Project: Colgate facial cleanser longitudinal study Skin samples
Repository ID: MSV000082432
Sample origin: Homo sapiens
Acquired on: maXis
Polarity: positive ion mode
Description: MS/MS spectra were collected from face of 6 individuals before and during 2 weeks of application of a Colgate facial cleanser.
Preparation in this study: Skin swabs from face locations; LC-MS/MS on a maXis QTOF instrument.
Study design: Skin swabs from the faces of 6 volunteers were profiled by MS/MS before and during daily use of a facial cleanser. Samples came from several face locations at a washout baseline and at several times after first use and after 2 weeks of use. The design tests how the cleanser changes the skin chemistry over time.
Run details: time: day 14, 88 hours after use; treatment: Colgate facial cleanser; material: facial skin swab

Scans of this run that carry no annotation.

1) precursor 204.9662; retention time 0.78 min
- 144.075 ... 3
- 144.991 ... 2
- 145.085 ... 2
- 146.064 ... 13
- 147.063 ... 2
- 159.089 ... 4
- 170.058 ... 5
- 188.070 ... 100
- 189.071 ... 7

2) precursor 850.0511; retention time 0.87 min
- 301.955 ... 4
- 339.935 ... 5
- 359.936 ... 5
- 391.926 ... 5
- 563.961 ... 6
- 655.984 ... 7
- 675.977 ... 18
- 808.003 ... 100
- 809.009 ... 16
- 850.056 ... 42

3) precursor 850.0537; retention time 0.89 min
- 238.954 ... 4
- 543.959 ... 7
- 563.959 ... 5
- 675.990 ... 13
- 693.995 ... 9
- 695.986 ... 5
- 808.002 ... 100
- 809.007 ... 17
- 810.000 ... 5
- 850.051 ... 50

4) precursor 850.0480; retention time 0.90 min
- 246.907 ... 7
- 299.924 ... 6
- 319.933 ... 5
- 563.967 ... 12
- 675.997 ... 10
- 676.996 ... 6
- 807.853 ... 6
- 808.000 ... 100
- 809.001 ... 28
- 850.044 ... 47

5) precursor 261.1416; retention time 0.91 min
- 102.056 ... 56
- 132.097 ... 55
- 163.142 ... 33
- 204.001 ... 38
- 233.043 ... 34
- 237.109 ... 28
- 243.016 ... 29
- 243.136 ... 100
- 243.261 ... 27
- 245.129 ... 35

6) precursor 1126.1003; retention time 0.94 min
- 188.069 ... 56
- 189.070 ... 5
- 203.139 ... 5
- 205.096 ... 100
- 206.100 ... 23
- 229.921 ... 4
- 789.962 ... 4
- 922.001 ... 26
- 923.030 ... 5
- 924.015 ... 6

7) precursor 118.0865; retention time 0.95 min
- 116.614 ... 4
- 116.967 ... 8
- 118.087 ... 100

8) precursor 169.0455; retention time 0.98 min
- 85.069 ... 24
- 105.962 ... 9
- 107.956 ... 12
- 109.028 ... 21
- 169.048 ... 100

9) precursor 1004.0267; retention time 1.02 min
- 84.082 ... 12
- 335.131 ... 8
- 615.950 ... 12
- 643.909 ... 8
- 697.014 ... 12
- 706.873 ... 10
- 733.947 ... 8
- 916.880 ... 7
- 943.992 ... 100
- 944.996 ... 30

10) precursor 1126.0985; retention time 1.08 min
- 188.071 ... 31
- 189.073 ... 6
- 205.097 ... 100
- 206.105 ... 9
- 522.981 ... 3
- 789.986 ... 4
- 922.019 ... 22
- 922.984 ... 3
- 1021.940 ... 3
- 1122.966 ... 3

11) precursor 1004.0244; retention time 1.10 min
- 84.081 ... 11
- 227.061 ... 12
- 433.947 ... 7
- 465.955 ... 8
- 610.866 ... 8
- 922.024 ... 9
- 943.995 ... 100
- 944.991 ... 40
- 979.958 ... 7
- 1000.970 ... 7

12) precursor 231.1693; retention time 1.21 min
- 119.089 ... 77
- 184.111 ... 49
- 185.161 ... 100
- 188.958 ... 54
- 190.069 ... 72
- 198.167 ... 30
- 204.080 ... 52
- 210.106 ... 80

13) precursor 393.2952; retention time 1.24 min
- 195.121 ... 71
- 220.152 ... 71
- 263.039 ... 68
- 295.091 ... 100
- 303.183 ... 56
- 325.205 ... 67
- 327.177 ... 64
- 329.179 ... 69
- 354.183 ... 64
- 370.201 ... 74

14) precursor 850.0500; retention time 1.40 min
- 227.923 ... 8
- 228.910 ... 8
- 320.914 ... 6
- 471.957 ... 8
- 655.970 ... 8
- 675.975 ... 23
- 695.973 ... 7
- 807.996 ... 100
- 809.000 ... 13
- 850.047 ... 27

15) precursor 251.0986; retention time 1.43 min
- 206.016 ... 88
- 215.121 ... 19
- 226.990 ... 69
- 233.116 ... 75
- 245.105 ... 100
- 249.140 ... 69

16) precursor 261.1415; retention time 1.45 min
- 86.095 ... 12
- 132.100 ... 28
- 172.119 ... 13
- 179.005 ... 11
- 198.109 ... 28
- 199.110 ... 13
- 242.950 ... 14
- 244.118 ... 23
- 245.092 ... 13
- 261.139 ... 100

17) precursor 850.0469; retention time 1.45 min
- 248.911 ... 6
- 299.934 ... 9
- 319.933 ... 7
- 523.948 ... 8
- 543.958 ... 6
- 655.978 ... 7
- 675.979 ... 12
- 808.004 ... 100
- 808.998 ... 24
- 850.040 ... 40

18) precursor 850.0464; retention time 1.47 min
- 248.925 ... 4
- 259.976 ... 4
- 267.010 ... 6
- 523.963 ... 4
- 675.987 ... 14
- 677.963 ... 5
- 807.996 ... 100
- 808.993 ... 33
- 809.980 ... 6
- 850.044 ... 93

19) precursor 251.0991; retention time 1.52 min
- 199.022 ... 18
- 235.113 ... 7
- 249.176 ... 19
- 251.103 ... 100

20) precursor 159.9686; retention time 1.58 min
- 98.047 ... 30
- 115.974 ... 45
- 131.974 ... 47
- 132.102 ... 47
- 141.960 ... 100
- 144.088 ... 93

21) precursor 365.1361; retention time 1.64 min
- 151.040 ... 74
- 295.114 ... 43
- 301.042 ... 47
- 303.122 ... 100
- 312.679 ... 32
- 313.826 ... 45
- 317.180 ... 56
- 337.166 ... 43
- 342.167 ... 34
- 361.211 ... 44

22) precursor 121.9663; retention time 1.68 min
- 97.966 ... 14
- 113.962 ... 10
- 121.966 ... 100

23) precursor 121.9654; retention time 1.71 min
- 103.956 ... 17
- 121.967 ... 100

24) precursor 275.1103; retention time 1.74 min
- 105.071 ... 13
- 127.115 ... 13
- 143.107 ... 19
- 159.075 ... 17
- 162.038 ... 14
- 216.130 ... 12
- 257.147 ... 11
- 258.248 ... 21
- 259.080 ... 10
- 275.109 ... 100

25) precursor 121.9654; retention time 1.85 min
- 103.957 ... 11
- 121.967 ... 100

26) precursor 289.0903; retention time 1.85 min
- 123.041 ... 12
- 144.106 ... 16
- 220.908 ... 11
- 231.079 ... 9
- 248.987 ... 13
- 273.209 ... 34
- 287.112 ... 12
- 287.136 ... 16
- 289.086 ... 100

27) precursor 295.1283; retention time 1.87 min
- 120.084 ... 25
- 121.082 ... 25
- 136.075 ... 30
- 165.053 ... 24
- 166.086 ... 100
- 208.986 ... 26
- 251.165 ... 43
- 255.227 ... 25
- 256.953 ... 27
- 278.098 ... 33

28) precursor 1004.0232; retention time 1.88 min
- 84.082 ... 11
- 233.994 ... 7
- 287.146 ... 6
- 317.112 ... 6
- 724.214 ... 7
- 922.005 ... 6
- 943.989 ... 100
- 944.993 ... 11
- 945.045 ... 8
- 946.024 ... 10

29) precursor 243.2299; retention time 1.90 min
- 103.074 ... 17
- 168.133 ... 63
- 172.135 ... 100
- 182.027 ... 88
- 205.087 ... 57
- 207.139 ... 71
- 214.921 ... 51
- 221.865 ... 64
- 224.209 ... 29
- 225.149 ... 46

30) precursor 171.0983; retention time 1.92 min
- 89.941 ... 15
- 147.980 ... 5
- 151.947 ... 9
- 171.101 ... 100
